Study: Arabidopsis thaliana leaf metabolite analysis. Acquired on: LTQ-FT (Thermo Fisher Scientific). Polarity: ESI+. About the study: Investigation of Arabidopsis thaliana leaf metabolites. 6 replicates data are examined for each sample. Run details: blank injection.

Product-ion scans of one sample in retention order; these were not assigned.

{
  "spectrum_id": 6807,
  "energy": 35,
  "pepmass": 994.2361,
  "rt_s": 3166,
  "data": [[766.513, 72], [769.452, 118], [785.542, 81], [819.520, 96], [820.593, 159], [863.489, 267], [864.539, 999], [907.493, 78], [909.592, 72], [946.585, 77], [947.275, 295], [948.360, 163], [954.433, 90], [956.602, 73], [973.884, 98], [975.485, 125], [976.606, 126], [977.633, 174]]
}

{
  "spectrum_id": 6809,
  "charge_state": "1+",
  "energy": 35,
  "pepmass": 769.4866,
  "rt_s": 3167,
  "data": [[491.268, 999], [492.287, 196], [519.296, 374], [520.402, 104]]
}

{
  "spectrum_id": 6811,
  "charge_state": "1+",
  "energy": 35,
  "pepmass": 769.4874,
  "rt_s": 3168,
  "data": [[491.254, 999], [492.383, 262], [519.252, 438], [520.436, 108]]
}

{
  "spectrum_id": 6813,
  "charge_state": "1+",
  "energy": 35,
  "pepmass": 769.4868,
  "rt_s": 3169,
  "data": [[491.233, 999], [492.215, 200], [519.277, 379], [520.322, 100]]
}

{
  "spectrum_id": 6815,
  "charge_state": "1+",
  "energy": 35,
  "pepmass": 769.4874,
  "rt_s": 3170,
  "data": [[491.228, 999], [492.305, 235], [519.280, 452], [520.336, 104]]
}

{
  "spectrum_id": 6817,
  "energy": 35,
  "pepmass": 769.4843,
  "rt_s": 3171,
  "data": [[491.299, 999], [492.282, 230], [519.320, 394], [520.318, 125]]
}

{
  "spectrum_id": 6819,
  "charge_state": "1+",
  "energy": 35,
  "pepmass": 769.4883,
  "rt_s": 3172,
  "data": [[491.250, 999], [492.355, 221], [519.328, 444], [520.302, 107]]
}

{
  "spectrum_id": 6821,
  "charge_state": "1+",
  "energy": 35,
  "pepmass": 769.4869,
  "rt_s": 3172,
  "data": [[491.315, 999], [492.296, 228], [519.314, 425], [520.361, 88]]
}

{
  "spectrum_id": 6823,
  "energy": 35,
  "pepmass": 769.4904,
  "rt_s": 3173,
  "data": [[491.221, 999], [492.187, 239], [519.264, 442], [520.349, 129]]
}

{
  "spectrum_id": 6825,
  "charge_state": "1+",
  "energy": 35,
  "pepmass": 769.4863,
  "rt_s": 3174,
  "data": [[491.281, 999], [492.326, 231], [519.309, 407], [520.339, 89]]
}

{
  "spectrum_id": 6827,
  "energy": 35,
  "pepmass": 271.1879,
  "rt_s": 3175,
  "data": [[140.132, 40], [166.186, 105], [167.107, 37], [168.119, 151], [169.151, 51], [195.088, 25], [204.025, 404], [206.017, 352], [211.202, 29], [215.199, 54], [228.238, 100], [229.060, 89], [229.875, 43], [241.077, 57], [242.007, 999], [243.156, 42], [244.018, 141]]
}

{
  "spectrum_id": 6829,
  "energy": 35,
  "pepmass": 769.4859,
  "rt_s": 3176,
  "data": [[491.233, 999], [492.295, 258], [519.282, 418], [520.381, 69]]
}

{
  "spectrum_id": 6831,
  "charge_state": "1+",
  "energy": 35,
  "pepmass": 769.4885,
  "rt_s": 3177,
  "data": [[491.231, 999], [492.392, 221], [519.293, 428], [520.333, 98]]
}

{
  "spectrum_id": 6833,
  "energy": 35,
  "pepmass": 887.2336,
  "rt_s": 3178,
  "data": [[714.349, 75], [769.535, 91], [801.990, 120], [829.198, 265], [829.998, 129], [838.125, 187], [839.078, 96], [840.643, 305], [841.620, 107], [848.317, 98], [849.088, 232], [850.219, 116], [851.273, 144], [866.144, 128], [867.162, 999], [868.058, 512], [868.840, 202], [869.480, 856]]
}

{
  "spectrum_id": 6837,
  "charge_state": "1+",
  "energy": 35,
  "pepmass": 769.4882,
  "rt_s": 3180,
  "data": [[491.226, 999], [492.285, 216], [519.247, 386], [520.243, 96]]
}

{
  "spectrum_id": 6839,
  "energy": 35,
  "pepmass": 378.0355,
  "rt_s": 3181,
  "data": [[307.989, 111], [309.186, 230], [309.994, 999], [310.986, 120]]
}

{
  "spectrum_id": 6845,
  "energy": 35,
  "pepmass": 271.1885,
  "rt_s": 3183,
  "data": [[125.161, 21], [140.162, 39], [168.116, 331], [169.076, 79], [177.214, 85], [179.040, 83], [199.173, 36], [200.176, 121], [200.981, 30], [204.119, 286], [206.071, 152], [227.195, 32], [229.024, 90], [230.930, 128], [242.026, 999], [243.162, 92], [246.981, 64]]
}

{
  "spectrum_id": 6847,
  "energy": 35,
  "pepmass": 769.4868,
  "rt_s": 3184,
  "data": [[491.253, 999], [492.249, 217], [519.302, 409], [520.379, 106]]
}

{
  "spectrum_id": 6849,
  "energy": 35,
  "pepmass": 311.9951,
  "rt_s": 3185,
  "data": [[177.060, 90], [204.089, 244], [205.072, 97], [206.066, 112], [210.030, 94], [211.144, 78], [245.259, 178], [246.076, 752], [247.075, 409], [248.131, 349], [249.079, 92], [267.926, 117], [269.023, 226], [269.918, 643], [282.024, 257], [283.035, 378], [283.949, 999], [285.053, 112]]
}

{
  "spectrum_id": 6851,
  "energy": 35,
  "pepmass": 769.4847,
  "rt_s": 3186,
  "data": [[491.267, 999], [492.320, 207], [519.265, 403], [520.368, 104]]
}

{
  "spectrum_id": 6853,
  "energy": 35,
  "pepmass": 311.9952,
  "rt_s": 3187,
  "data": [[177.130, 99], [204.021, 327], [206.139, 87], [210.172, 134], [211.170, 89], [244.066, 211], [245.071, 137], [246.094, 918], [247.118, 451], [248.089, 312], [249.148, 101], [267.917, 170], [268.940, 194], [269.926, 551], [281.965, 384], [282.998, 384], [284.000, 999], [285.048, 129]]
}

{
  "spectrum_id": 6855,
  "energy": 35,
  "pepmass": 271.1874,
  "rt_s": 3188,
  "data": [[88.110, 79], [123.929, 105], [164.937, 176], [169.115, 200], [169.902, 51], [176.053, 63], [200.229, 130], [206.046, 324], [214.191, 71], [227.125, 135], [229.861, 368], [242.049, 999], [242.871, 78], [244.001, 357]]
}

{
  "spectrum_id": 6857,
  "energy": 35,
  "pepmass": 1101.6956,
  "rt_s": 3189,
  "data": [[485.268, 123], [486.278, 92], [504.176, 45], [607.299, 112], [647.314, 215], [648.421, 53], [665.262, 999], [666.299, 174], [745.405, 47], [816.306, 54], [817.071, 86], [819.010, 45], [892.127, 163], [1043.441, 319], [1081.812, 102], [1082.938, 105], [1083.657, 276], [1084.694, 110]]
}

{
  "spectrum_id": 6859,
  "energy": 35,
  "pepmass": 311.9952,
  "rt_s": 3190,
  "data": [[177.083, 108], [202.096, 81], [203.917, 357], [210.088, 80], [211.153, 81], [244.057, 192], [245.024, 147], [246.088, 999], [247.135, 417], [248.069, 275], [249.154, 87], [267.980, 244], [268.991, 173], [269.918, 449], [281.962, 699], [283.011, 339], [283.958, 810], [285.041, 92]]
}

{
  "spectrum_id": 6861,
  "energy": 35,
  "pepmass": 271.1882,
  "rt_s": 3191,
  "data": [[138.164, 74], [167.964, 152], [169.057, 80], [176.228, 52], [189.107, 54], [199.096, 25], [204.056, 611], [228.914, 160], [232.150, 100], [241.892, 999], [242.968, 59], [254.036, 52]]
}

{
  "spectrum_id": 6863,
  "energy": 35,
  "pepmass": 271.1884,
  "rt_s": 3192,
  "data": [[88.088, 168], [121.117, 84], [137.970, 50], [175.966, 104], [177.138, 49], [200.125, 54], [202.205, 43], [204.018, 735], [205.077, 52], [205.952, 212], [227.099, 89], [228.928, 145], [229.762, 111], [231.080, 52], [234.074, 71], [236.258, 81], [241.963, 999], [246.962, 59]]
}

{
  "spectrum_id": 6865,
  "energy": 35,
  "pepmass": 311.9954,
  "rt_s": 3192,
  "data": [[177.175, 118], [202.100, 75], [203.990, 395], [206.097, 98], [209.122, 90], [211.201, 99], [244.027, 223], [245.053, 139], [246.034, 999], [247.063, 444], [248.012, 328], [267.883, 231], [269.110, 238], [269.961, 519], [282.030, 609], [283.046, 356], [284.016, 962], [285.081, 111]]
}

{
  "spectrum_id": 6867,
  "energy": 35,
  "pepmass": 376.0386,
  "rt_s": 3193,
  "data": [[307.919, 999], [308.904, 135]]
}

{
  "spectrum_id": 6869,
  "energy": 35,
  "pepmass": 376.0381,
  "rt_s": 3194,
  "data": [[307.954, 999], [309.038, 128]]
}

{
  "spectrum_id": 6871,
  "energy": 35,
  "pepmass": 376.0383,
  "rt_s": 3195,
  "data": [[307.963, 999], [309.002, 131]]
}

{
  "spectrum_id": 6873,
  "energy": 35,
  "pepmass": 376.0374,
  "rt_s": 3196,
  "data": [[307.940, 999], [308.968, 115]]
}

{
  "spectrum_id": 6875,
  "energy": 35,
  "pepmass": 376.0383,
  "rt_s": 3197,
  "data": [[308.013, 999], [309.062, 106]]
}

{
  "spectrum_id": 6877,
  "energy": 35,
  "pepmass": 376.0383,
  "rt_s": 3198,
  "data": [[307.957, 999], [309.000, 138]]
}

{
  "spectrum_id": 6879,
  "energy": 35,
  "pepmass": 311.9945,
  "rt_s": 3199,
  "data": [[176.983, 138], [204.053, 350], [206.084, 87], [209.245, 87], [210.154, 108], [211.141, 101], [244.014, 195], [245.002, 134], [246.027, 924], [247.024, 378], [248.017, 393], [267.980, 178], [269.006, 190], [270.012, 570], [281.991, 557], [283.077, 405], [284.027, 999], [285.018, 109]]
}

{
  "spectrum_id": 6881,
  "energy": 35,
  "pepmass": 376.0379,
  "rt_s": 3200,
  "data": [[307.990, 999], [309.083, 109]]
}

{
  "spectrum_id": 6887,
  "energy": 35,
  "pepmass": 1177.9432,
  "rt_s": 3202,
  "data": [[569.271, 34], [829.375, 29], [897.595, 39], [898.544, 28], [1081.528, 999], [1082.552, 700], [1083.572, 178], [1084.599, 73], [1121.704, 35], [1129.342, 53], [1130.305, 46], [1131.161, 73], [1139.460, 665], [1140.427, 372], [1141.478, 145], [1142.533, 30], [1152.602, 41], [1157.777, 77]]
}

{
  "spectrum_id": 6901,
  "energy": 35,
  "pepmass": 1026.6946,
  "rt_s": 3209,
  "data": [[570.281, 179], [570.998, 129], [713.511, 220], [719.333, 116], [720.302, 118], [875.268, 126], [883.221, 149], [940.734, 153], [978.781, 294], [979.419, 999], [980.443, 600], [981.574, 133], [988.982, 253], [989.656, 121], [1006.703, 317], [1007.690, 289], [1008.757, 203], [1009.709, 174]]
}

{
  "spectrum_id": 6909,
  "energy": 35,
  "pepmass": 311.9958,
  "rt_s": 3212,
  "data": [[176.994, 109], [203.977, 281], [206.044, 105], [209.142, 89], [211.152, 104], [244.012, 104], [245.125, 155], [246.049, 799], [247.034, 477], [248.038, 300], [249.116, 109], [267.879, 133], [268.954, 219], [270.044, 532], [282.001, 329], [282.983, 373], [284.014, 999], [285.132, 115]]
}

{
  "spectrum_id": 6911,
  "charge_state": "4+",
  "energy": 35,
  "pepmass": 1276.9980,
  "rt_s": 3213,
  "data": [[667.648, 204], [810.610, 999], [811.540, 793], [818.702, 634], [819.452, 454], [898.859, 498], [899.675, 277], [1021.489, 247], [1177.460, 217], [1228.738, 391], [1229.497, 450], [1230.318, 551], [1239.427, 555], [1245.432, 253], [1247.495, 231], [1250.066, 262], [1256.697, 267], [1257.536, 292]]
}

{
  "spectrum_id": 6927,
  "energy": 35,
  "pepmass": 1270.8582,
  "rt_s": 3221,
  "data": [[802.211, 64], [810.325, 244], [811.155, 999], [812.179, 167], [813.020, 34], [890.912, 44], [891.934, 56], [893.003, 73], [894.791, 41], [1208.799, 49], [1221.670, 39], [1222.953, 131], [1223.814, 39], [1240.692, 38], [1247.837, 32], [1250.728, 58], [1251.645, 55], [1252.703, 61]]
}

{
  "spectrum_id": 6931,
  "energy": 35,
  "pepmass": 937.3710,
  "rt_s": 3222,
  "data": [[405.120, 34], [497.278, 42], [519.309, 89], [520.353, 27], [656.404, 34], [657.521, 58], [659.382, 401], [660.461, 78], [681.301, 999], [682.312, 327], [683.428, 30], [775.473, 93], [776.434, 34], [899.450, 21], [917.370, 27], [919.294, 30]]
}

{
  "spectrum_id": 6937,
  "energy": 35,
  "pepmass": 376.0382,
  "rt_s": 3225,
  "data": [[307.915, 999], [308.990, 117]]
}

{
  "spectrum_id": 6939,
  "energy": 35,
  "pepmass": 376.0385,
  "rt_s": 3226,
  "data": [[307.977, 999], [308.984, 114]]
}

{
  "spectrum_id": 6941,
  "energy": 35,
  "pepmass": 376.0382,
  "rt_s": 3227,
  "data": [[307.964, 999], [309.062, 113]]
}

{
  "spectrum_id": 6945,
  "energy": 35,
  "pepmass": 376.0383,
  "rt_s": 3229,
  "data": [[307.907, 999], [308.985, 117]]
}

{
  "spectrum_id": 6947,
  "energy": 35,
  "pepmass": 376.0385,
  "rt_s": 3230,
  "data": [[307.963, 999], [309.093, 105]]
}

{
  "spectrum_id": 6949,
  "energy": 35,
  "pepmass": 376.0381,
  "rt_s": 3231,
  "data": [[307.970, 999], [309.080, 126]]
}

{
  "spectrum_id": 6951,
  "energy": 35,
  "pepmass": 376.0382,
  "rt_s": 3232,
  "data": [[307.972, 999], [309.105, 118]]
}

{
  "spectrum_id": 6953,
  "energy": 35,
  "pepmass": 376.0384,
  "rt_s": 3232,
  "data": [[307.970, 999], [309.082, 103]]
}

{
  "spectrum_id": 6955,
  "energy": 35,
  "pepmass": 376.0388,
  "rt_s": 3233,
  "data": [[307.909, 999], [308.948, 120]]
}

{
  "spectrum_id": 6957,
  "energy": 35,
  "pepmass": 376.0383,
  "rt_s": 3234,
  "data": [[307.974, 999], [309.079, 105]]
}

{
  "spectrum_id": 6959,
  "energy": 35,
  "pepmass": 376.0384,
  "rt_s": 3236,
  "data": [[307.929, 999], [309.053, 119]]
}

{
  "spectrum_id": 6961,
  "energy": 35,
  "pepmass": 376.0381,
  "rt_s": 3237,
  "data": [[307.931, 999], [308.917, 119]]
}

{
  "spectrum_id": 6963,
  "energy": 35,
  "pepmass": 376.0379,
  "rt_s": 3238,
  "data": [[307.978, 999], [309.113, 121]]
}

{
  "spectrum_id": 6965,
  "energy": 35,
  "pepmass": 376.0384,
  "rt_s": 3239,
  "data": [[307.976, 999], [308.963, 118]]
}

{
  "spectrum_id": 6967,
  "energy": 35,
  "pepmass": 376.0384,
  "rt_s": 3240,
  "data": [[307.964, 999], [308.978, 118]]
}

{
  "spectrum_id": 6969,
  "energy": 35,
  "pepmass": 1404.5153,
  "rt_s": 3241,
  "data": [[1311.079, 244], [1313.238, 218], [1338.021, 246], [1347.194, 322], [1350.583, 224], [1355.339, 319], [1356.312, 590], [1357.454, 999], [1358.505, 386], [1364.671, 310], [1365.861, 802], [1367.101, 566], [1368.096, 421], [1371.368, 256], [1372.124, 387], [1375.491, 223], [1378.504, 299], [1380.754, 304]]
}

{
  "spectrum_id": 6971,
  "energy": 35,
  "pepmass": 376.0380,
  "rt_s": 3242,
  "data": [[307.921, 999], [308.972, 118]]
}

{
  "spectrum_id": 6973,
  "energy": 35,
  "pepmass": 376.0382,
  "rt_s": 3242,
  "data": [[307.968, 999], [309.005, 118]]
}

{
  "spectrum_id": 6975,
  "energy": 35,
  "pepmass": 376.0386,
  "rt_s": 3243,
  "data": [[307.911, 999], [308.927, 116]]
}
